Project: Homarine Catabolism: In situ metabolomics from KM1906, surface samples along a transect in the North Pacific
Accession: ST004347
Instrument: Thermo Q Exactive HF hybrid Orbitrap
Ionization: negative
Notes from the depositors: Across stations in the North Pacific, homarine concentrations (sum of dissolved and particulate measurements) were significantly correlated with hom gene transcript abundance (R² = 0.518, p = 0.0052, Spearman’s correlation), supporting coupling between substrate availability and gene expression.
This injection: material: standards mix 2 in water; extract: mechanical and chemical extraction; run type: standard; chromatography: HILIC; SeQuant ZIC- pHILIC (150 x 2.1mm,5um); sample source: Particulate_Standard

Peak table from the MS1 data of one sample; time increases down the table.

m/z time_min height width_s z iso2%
187.097 5.55 1.1e5 21 - -
235.121 5.56 2.6e5 256 - -
242.176 5.56 2.0e5 111 - -
212.132 5.56 1.6e5 42 - -
212.016 5.56 1.6e5 13 - -
104.031 5.56 1.4e5 6 - -
372.105 5.62 3.4e5 28 - -
71.013 5.64 3.8e5 35 - -
100.761 5.65 4.0e5 7 - -
95.975 5.65 2.0e5 18 - -
61.115 5.67 1.6e5 6 - -
425.013 5.68 1.8e5 19 - -
157.011 5.70 1.4e5 10 - -
74.032 5.73 1.4e5 8 - -
187.097 5.74 1.4e5 10 - -
112.022 5.76 2.8e5 37 - -
487.132 5.76 2.3e5 30 - -
239.140 5.76 1.7e5 46 - -
272.883 5.76 1.5e5 13 - -
244.065 5.78 3.1e5 31 - -
61.017 5.78 2.4e5 13 - -
104.031 5.79 1.8e5 11 - -
82.040 5.79 1.7e5 8 - -
100.761 5.81 4.1e5 7 - -
281.036 5.81 2.3e5 37 - -
86.024 5.81 1.6e5 19 - -
212.017 5.81 1.3e5 6 - -
227.085 5.82 2.6e5 16 - -
307.061 5.82 2.0e5 19 - -
138.018 5.82 1.6e5 15 - -
63.999 5.85 1.0e5 8 - -
265.044 5.87 4.2e5 29 - -
293.176 5.87 1.6e5 42 - -
336.327 5.90 3.0e5 254 - -
345.094 5.90 2.7e5 35 - -
100.761 5.91 3.5e5 10 - -
102.055 5.91 1.9e5 29 - -
227.082 5.93 1.8e5 8 - -
381.006 5.94 2.2e5 38 - -
165.018 5.94 1.3e5 6 - -
269.249 5.97 1.4e5 8 - -
227.087 5.99 2.1e5 8 - -
339.200 6.00 9.9e4 4 - -
114.935 6.02 3.2e5 15 - -
98.024 6.02 1.5e5 35 - -
104.031 6.02 1.3e5 10 - -
281.248 6.03 2.2e5 29 - -
154.086 6.03 2.0e5 41 - -
297.153 6.03 1.5e5 37 - -
274.989 6.05 1.4e5 12 - -
139.937 6.05 1.3e5 7 - -
77.968 6.08 2.3e5 47 - -
115.002 6.09 1.6e5 40 - -
199.007 6.14 1.1e5 12 - -
174.954 6.14 1.1e5 15 - -
212.132 6.15 1.8e5 94 - -
117.055 6.15 1.6e5 23 - -
211.911 6.17 1.8e5 17 - -
135.970 6.17 1.6e5 41 - -
109.941 6.17 1.2e5 37 - -
208.934 6.18 1.3e5 25 - -
100.928 6.18 1.2e5 10 - -
313.931 6.20 1.6e5 34 - -
65.997 6.20 9.7e4 10 - -
61.017 6.22 3.1e5 13 - -
206.163 6.22 1.2e5 11 - -
139.937 6.22 1.0e5 11 - -
235.953 6.23 3.3e5 29 - -
265.148 6.23 9.7e4 9 - -
114.935 6.25 3.3e5 22 - -
339.200 6.25 1.4e5 41 - -
84.008 6.26 1.5e5 28 - -
336.898 6.26 1.3e5 27 - -
122.975 6.26 1.1e5 6 - -
101.042 6.28 4.0e5 10 - -
100.761 6.28 2.6e5 5 - -
212.019 6.28 1.1e5 6 - -
115.075 6.29 4.0e5 466 - -
123.901 6.31 1.8e5 50 - -
258.921 6.31 1.6e5 33 - -
123.962 6.31 1.1e5 8 - -
199.170 6.34 1.6e5 66 - -
138.019 6.34 1.4e5 29 - -
199.007 6.34 1.1e5 28 - -
269.249 6.34 8.2e4 13 - -
157.012 6.35 3.3e5 15 - -
136.034 6.35 2.4e5 27 - -
293.052 6.35 1.7e5 19 - -
292.891 6.35 9.2e4 9 - -
195.905 6.37 1.4e5 33 - -
101.043 6.38 2.4e5 18 - -
197.005 6.38 9.7e4 14 - -
232.924 6.40 2.2e5 39 - -
227.084 6.40 1.6e5 16 - -
169.097 6.40 1.3e5 65 - -
339.904 6.40 1.0e5 19 - -
148.112 6.40 9.6e4 31 - -
92.024 6.41 2.6e5 23 - -
466.069 6.41 2.5e5 18 - -
157.012 6.43 3.5e5 11 - -
486.066 6.43 1.1e5 6 - -
91.029 6.43 1.0e5 9 - -
579.987 6.43 9.1e4 9 - -
174.954 6.44 1.2e5 15 - -
168.049 6.44 1.1e5 16 - -
68.013 6.44 8.9e4 7 - -
134.046 6.46 1.3e5 39 - -
310.902 6.46 1.2e5 22 - -
238.127 6.46 1.1e5 17 - -
292.891 6.46 9.3e4 5 - -
241.217 6.46 8.7e4 19 - -
502.010 6.47 3.0e5 19 - -
129.018 6.47 1.2e5 70 - -
212.876 6.49 1.5e5 23 - -
211.277 6.49 1.3e5 21 - -
206.163 6.50 7.5e4 14 - -
173.957 6.52 1.8e5 18 - -
146.024 6.52 9.8e4 6 - -
114.935 6.53 2.8e5 5 - -
194.939 6.53 1.2e5 24 - -
198.953 6.53 8.3e4 15 - -
124.007 6.53 7.9e4 11 - -
215.082 6.53 7.5e4 13 - -
171.102 6.53 5.9e4 9 - -
101.059 6.55 3.3e5 72 - -
139.937 6.58 9.0e4 21 - -
283.638 6.58 5.8e4 7 - -
157.012 6.59 1.6e5 10 - -
330.050 6.59 1.1e5 15 - -
345.972 6.59 8.0e4 13 - -
61.001 6.61 2.3e5 8 - -
350.027 6.61 1.8e5 36 - -
211.912 6.62 1.6e5 14 - -
174.002 6.62 1.5e5 16 - -
377.934 6.62 1.1e5 34 - -
101.077 6.62 9.1e4 14 - -
212.235 6.62 9.0e4 13 - -
188.092 6.64 8.7e4 19 - -
465.118 6.64 6.8e4 7 - -
122.024 6.65 7.5e4 5 - -
125.899 6.65 5.4e4 7 - -
125.990 6.70 2.6e5 23 - -
454.044 6.70 1.7e5 14 - -
476.026 6.70 9.5e4 12 - -
474.285 6.71 6.8e4 10 - -
272.972 6.73 3.1e5 17 - -
419.106 6.73 2.3e5 18 - -
297.153 6.73 5.6e4 4 - -
61.017 6.74 1.8e5 16 - -
114.935 6.76 2.5e5 6 - -
101.005 6.77 1.2e5 13 - -
129.055 6.77 1.0e5 22 - -
122.975 6.79 1.7e5 32 - -
306.942 6.79 9.9e4 12 - -
330.050 6.79 9.8e4 8 - -
143.070 6.79 8.9e4 7 - -
336.079 6.79 7.8e4 5 - -
299.956 6.82 1.6e5 16 - -
303.039 6.82 1.3e5 15 - -
146.972 6.82 1.2e5 26 - -
206.163 6.82 8.3e4 6 - -
227.080 6.83 1.7e5 50 - -
144.957 6.83 1.1e5 23 - -
228.069 6.83 7.5e4 8 - -
238.127 6.83 6.8e4 6 - -
82.029 6.85 1.5e5 14 - -
339.904 6.85 9.5e4 15 - -
93.019 6.85 9.1e4 6 - -
124.005 6.85 7.6e4 21 - -
101.060 6.86 3.0e5 213 - -
112.998 6.86 8.9e4 11 - -
91.029 6.88 3.2e5 6 - -
132.056 6.88 2.8e5 7 - -
145.051 6.88 2.7e5 6 - -
82.040 6.88 2.4e5 19 - -
65.013 6.88 2.1e5 8 - -
68.013 6.88 2.0e5 28 - -
134.035 6.88 1.7e5 9 - -
300.953 6.88 1.4e5 27 - -
123.055 6.88 1.3e5 43 - -
121.051 6.88 1.1e5 10 - -
111.019 6.88 8.4e4 17 - -
96.008 6.89 1.3e5 43 - -
212.017 6.91 1.6e5 82 - -
454.911 6.91 1.3e5 14 - -
378.930 6.91 1.2e5 14 - -
103.019 6.92 1.2e5 22 - -
297.153 6.94 1.0e5 9 - -
109.941 6.95 9.9e4 35 - -
171.102 6.95 8.4e4 17 - -
189.077 6.95 8.0e4 6 - -
105.935 6.95 7.9e4 9 - -
240.036 6.95 7.2e4 9 - -
114.935 6.97 2.6e5 61 - -
211.912 6.97 1.4e5 12 - -
61.017 6.97 1.2e5 10 - -
148.112 6.97 1.0e5 37 - -
198.953 6.98 7.5e4 30 - -
143.070 6.98 6.5e4 4 - -
212.134 7.01 1.3e5 10 - -
